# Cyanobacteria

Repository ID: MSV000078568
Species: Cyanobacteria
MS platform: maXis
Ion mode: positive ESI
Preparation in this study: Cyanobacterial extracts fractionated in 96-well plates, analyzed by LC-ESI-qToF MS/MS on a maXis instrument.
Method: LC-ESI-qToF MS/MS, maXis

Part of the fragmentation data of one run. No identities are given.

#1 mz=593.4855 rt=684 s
226.952 <8.21>
284.300 <10.60>
315.193 <24.18>
525.281 <29.54>
538.604 <9.55>
556.355 <8.06>
590.425 <10.75>
591.420 <9.41>
591.477 <7.76>
593.491 <100.00>

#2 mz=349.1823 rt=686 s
52.067 <6.63>
160.142 <5.29>
301.164 <3.63>
309.118 <4.14>
347.159 <2.49>
347.214 <3.94>
347.254 <3.32>
349.185 <100.00>

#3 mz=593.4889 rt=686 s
173.078 <17.49>
215.104 <13.31>
297.254 <14.04>
315.195 <44.34>
492.550 <16.99>
525.280 <25.61>
529.429 <13.55>
590.441 <15.03>
591.474 <14.28>
593.490 <100.00>

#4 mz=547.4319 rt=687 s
291.194 <12.24>
292.199 <3.58>
293.198 <1.61>
299.352 <1.52>
465.254 <1.30>
481.261 <1.67>
482.265 <1.77>
529.424 <1.30>
545.345 <2.44>
547.434 <100.00>

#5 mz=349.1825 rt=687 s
143.868 <6.02>
147.007 <5.19>
158.154 <4.77>
160.133 <9.03>
209.874 <4.88>
218.174 <5.50>
283.141 <4.36>
347.132 <7.26>
347.165 <5.29>
349.184 <100.00>

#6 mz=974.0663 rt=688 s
158.962 <6.76>
226.951 <24.10>
362.927 <12.27>
430.909 <8.37>
494.566 <100.00>
495.567 <48.85>
496.570 <18.81>
566.904 <8.89>
702.852 <5.07>
969.638 <4.78>

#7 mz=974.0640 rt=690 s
158.964 <15.26>
226.951 <22.92>
294.939 <7.40>
362.931 <8.12>
430.914 <16.77>
494.567 <100.00>
495.569 <36.94>
496.576 <13.29>
523.597 <6.87>
702.859 <12.31>

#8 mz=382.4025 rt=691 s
103.038 <8.44>
107.075 <6.41>
108.966 <6.87>
158.154 <12.82>
172.167 <7.34>
175.951 <7.65>
195.138 <6.72>
226.956 <12.34>
380.372 <5.94>
382.404 <100.00>

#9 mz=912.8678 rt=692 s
226.953 <18.07>
233.124 <8.56>
437.112 <9.19>
474.946 <8.24>
494.565 <100.00>
495.570 <35.03>
496.570 <11.57>
522.598 <9.35>
729.937 <8.72>
843.492 <8.40>

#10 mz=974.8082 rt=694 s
173.077 <12.16>
226.952 <28.03>
294.941 <15.30>
362.924 <11.57>
430.916 <64.89>
494.565 <100.00>
495.567 <45.68>
496.568 <22.74>
583.887 <11.57>
838.841 <19.21>

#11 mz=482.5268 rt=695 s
228.231 <3.38>
254.285 <7.82>
255.299 <4.10>
256.264 <7.41>
257.270 <3.28>
441.297 <12.71>
442.299 <6.35>
465.519 <3.69>
480.514 <71.34>
482.531 <100.00>

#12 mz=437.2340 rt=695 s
173.111 <5.51>
184.890 <5.28>
291.895 <6.89>
315.156 <5.17>
371.159 <5.28>
372.160 <11.25>
373.067 <5.28>
434.296 <9.76>
435.223 <5.74>
437.236 <100.00>

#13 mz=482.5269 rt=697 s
226.251 <6.68>
228.229 <9.92>
254.287 <12.63>
256.264 <10.36>
258.281 <6.98>
441.302 <9.33>
442.298 <6.02>
464.520 <6.24>
480.514 <74.22>
482.530 <100.00>

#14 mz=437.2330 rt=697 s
135.007 <8.24>
158.971 <9.21>
264.138 <7.11>
301.179 <8.89>
331.169 <7.43>
394.312 <8.07>
434.233 <8.56>
434.290 <17.29>
435.299 <8.40>
437.236 <100.00>

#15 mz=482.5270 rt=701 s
254.284 <9.22>
256.263 <3.65>
258.279 <4.00>
282.317 <2.51>
324.364 <2.39>
441.296 <5.22>
442.300 <2.98>
464.519 <3.59>
480.516 <16.80>
482.530 <100.00>

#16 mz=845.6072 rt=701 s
226.954 <22.60>
261.073 <9.63>
265.961 <10.49>
279.086 <34.94>
297.098 <13.83>
362.929 <9.75>
673.465 <10.74>
785.587 <8.89>
843.495 <8.52>
845.613 <100.00>

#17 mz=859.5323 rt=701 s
158.965 <16.48>
226.953 <25.61>
229.193 <11.80>
362.926 <13.81>
379.916 <16.70>
430.911 <14.03>
441.300 <22.50>
494.568 <14.70>
566.893 <12.02>
859.532 <100.00>

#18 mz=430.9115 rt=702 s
90.977 <8.06>
158.964 <34.20>
226.953 <100.00>
227.954 <11.29>
233.132 <8.39>
311.293 <7.74>
362.922 <7.74>
365.140 <8.39>
415.256 <9.52>
428.261 <8.23>

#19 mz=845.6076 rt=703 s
226.952 <18.49>
251.095 <29.86>
279.084 <48.90>
280.095 <16.11>
297.098 <34.25>
673.508 <15.20>
733.500 <19.59>
785.573 <15.38>
786.578 <16.11>
845.610 <100.00>

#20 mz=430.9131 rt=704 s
158.963 <22.41>
226.950 <100.00>
228.953 <5.08>
293.211 <4.61>
362.142 <4.09>
362.927 <4.35>
415.254 <4.09>
429.223 <7.78>
429.286 <8.50>
429.321 <17.27>

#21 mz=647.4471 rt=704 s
211.068 <7.31>
226.953 <17.10>
309.983 <7.31>
405.189 <7.46>
423.216 <7.46>
518.359 <7.60>
535.323 <24.85>
645.373 <9.06>
645.496 <11.55>
647.451 <100.00>

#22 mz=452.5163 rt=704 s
158.965 <6.94>
159.116 <8.60>
184.891 <6.63>
226.947 <7.54>
256.298 <7.69>
392.455 <6.63>
416.394 <7.39>
449.205 <6.34>
450.264 <7.84>
452.517 <100.00>

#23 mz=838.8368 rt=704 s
226.951 <100.00>
265.969 <12.56>
294.940 <17.52>
362.931 <24.78>
498.895 <26.20>
566.886 <42.31>
634.872 <21.06>
702.866 <23.72>
703.861 <13.10>
771.484 <13.98>

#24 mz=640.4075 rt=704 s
150.128 <18.29>
243.177 <14.68>
283.257 <13.92>
327.145 <13.92>
336.926 <20.36>
391.214 <14.17>
567.526 <13.92>
570.325 <19.07>
637.340 <15.46>
640.406 <100.00>

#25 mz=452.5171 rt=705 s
167.006 <3.38>
218.921 <3.30>
247.131 <3.81>
268.861 <4.40>
286.041 <3.52>
329.157 <3.16>
371.166 <3.16>
381.158 <3.16>
450.250 <3.30>
452.516 <100.00>

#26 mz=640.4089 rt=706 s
170.094 <21.35>
275.114 <22.53>
283.262 <30.04>
311.296 <29.64>
336.958 <28.46>
569.312 <21.35>
570.288 <23.72>
581.632 <20.16>
637.410 <44.28>
640.413 <100.00>

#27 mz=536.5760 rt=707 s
226.953 <12.24>
265.961 <13.96>
284.295 <21.39>
285.306 <9.83>
298.314 <6.36>
333.944 <8.38>
494.528 <13.29>
533.353 <7.32>
534.562 <13.20>
536.578 <100.00>

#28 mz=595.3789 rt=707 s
217.108 <10.07>
226.954 <11.80>
254.288 <17.13>
294.939 <10.79>
362.925 <11.22>
525.282 <21.58>
558.572 <10.79>
593.358 <11.51>
593.489 <13.38>
595.382 <100.00>

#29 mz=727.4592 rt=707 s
226.952 <20.94>
321.864 <8.54>
592.874 <9.72>
657.355 <10.55>
659.358 <13.23>
685.435 <100.00>
686.432 <64.16>
687.437 <19.26>
709.574 <9.05>
727.461 <90.62>

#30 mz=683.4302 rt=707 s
226.954 <15.49>
265.960 <8.81>
287.197 <6.05>
325.071 <6.05>
360.023 <6.30>
382.022 <6.55>
402.313 <6.80>
550.759 <6.05>
681.413 <6.93>
683.429 <100.00>
